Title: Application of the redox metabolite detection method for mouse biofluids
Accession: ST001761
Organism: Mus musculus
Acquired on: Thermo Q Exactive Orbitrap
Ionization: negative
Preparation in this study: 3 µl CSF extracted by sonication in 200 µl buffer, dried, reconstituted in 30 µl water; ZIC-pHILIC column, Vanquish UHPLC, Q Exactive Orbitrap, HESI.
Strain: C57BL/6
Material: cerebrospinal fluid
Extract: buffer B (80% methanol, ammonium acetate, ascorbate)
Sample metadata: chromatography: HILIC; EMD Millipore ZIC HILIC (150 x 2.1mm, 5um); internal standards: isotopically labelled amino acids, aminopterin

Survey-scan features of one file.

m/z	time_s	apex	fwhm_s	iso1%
298.914	737	4.2e4	167	-
93.019	737	3.1e4	22	-
226.036	737	2.4e4	13	-
117.056	737	2.4e4	74	-
123.009	737	2.3e4	64	-
125.024	737	1.8e4	35	-
96.977	739	8.1e4	15	-
134.973	739	3.8e4	124	-
166.041	739	3.1e4	406	-
188.954	739	3.0e4	18	-
234.933	739	2.1e4	16	-
150.002	741	3.7e4	83	-
116.035	741	3.1e4	116	-
130.051	741	2.1e4	18	-
151.076	741	1.7e4	18	-
168.013	743	3.9e4	48	-
187.098	743	3.6e4	90	-
224.083	743	2.6e4	12	-
105.056	743	2.4e4	48	-
166.044	743	2.1e4	28	-
157.051	743	2.1e4	94	-
207.139	743	2.0e4	15	-
145.087	743	2.0e4	20	-
242.221	743	1.9e4	23	-
211.134	743	1.8e4	50	-
233.191	743	1.7e4	14	-
306.986	746	5.8e4	4	-
416.948	746	2.9e4	3	-
127.040	746	2.6e4	131	-
214.000	746	2.0e4	22	-
165.997	746	1.8e4	35	-
166.015	748	1.8e4	15	-
117.056	750	2.5e4	22	-
280.905	752	3.5e4	110	-
312.915	754	4.0e4	113	-
233.924	754	2.2e4	7	-
199.134	754	2.0e4	74	-
354.879	754	1.8e4	35	-
94.984	754	1.7e4	9	-
107.050	757	3.0e4	221	-
225.186	757	1.9e4	14	-
130.051	757	1.8e4	9	-
121.041	759	2.5e4	50	-
150.938	759	1.9e4	74	-
364.991	760	5.6e4	7	-
257.981	760	4.7e4	4	-
320.896	761	4.7e4	101	-
188.954	761	2.3e4	97	-
172.917	761	2.1e4	20	-
132.868	761	1.9e4	18	-
197.155	761	1.8e4	15	-
96.977	763	6.8e4	7	-
185.118	763	3.1e4	70	-
133.066	763	2.4e4	55	-
151.077	763	1.9e4	26	-
221.155	763	1.9e4	18	-
74.994	765	5.3e4	555	-
309.174	765	2.6e4	10	-
93.019	765	2.5e4	11	-
360.888	765	2.4e4	12	-
134.047	765	2.3e4	9	-
223.134	765	2.3e4	8	-
108.046	765	1.9e4	81	-
163.077	765	1.9e4	33	-
266.151	765	1.7e4	19	-
140.966	768	5.9e4	269	-
240.871	768	4.1e4	19	-
221.182	768	2.3e4	9	-
242.873	768	2.0e4	24	-
237.871	769	2.6e4	16	-
234.872	770	2.8e4	12	-
238.870	770	2.8e4	9	-
178.096	770	2.4e4	68	-
410.826	770	2.1e4	11	-
97.029	770	2.0e4	18	-
96.977	772	8.0e4	13	-
204.913	772	7.7e4	298	-
169.087	772	3.5e4	77	-
116.080	772	3.1e4	57	-
197.958	772	1.8e4	15	-
105.056	772	1.8e4	24	-
131.083	774	2.5e4	22	-
128.997	774	2.4e4	53	-
233.924	776	2.3e4	15	-
134.961	776	2.1e4	35	-
131.071	776	2.1e4	33	-
235.954	776	1.8e4	29	-
242.221	778	1.9e4	16	-
321.047	781	2.1e4	18	-
121.041	781	2.1e4	13	-
159.103	781	2.0e4	13	-
96.977	783	7.1e4	7	-
134.047	783	4.0e4	18	-
158.976	783	2.3e4	118	-
306.897	785	2.9e4	33	-
112.040	785	1.9e4	55	-
94.993	787	8.4e4	118	-
220.936	787	4.3e4	7	-
241.144	787	2.7e4	10	-
151.076	787	1.9e4	15	-
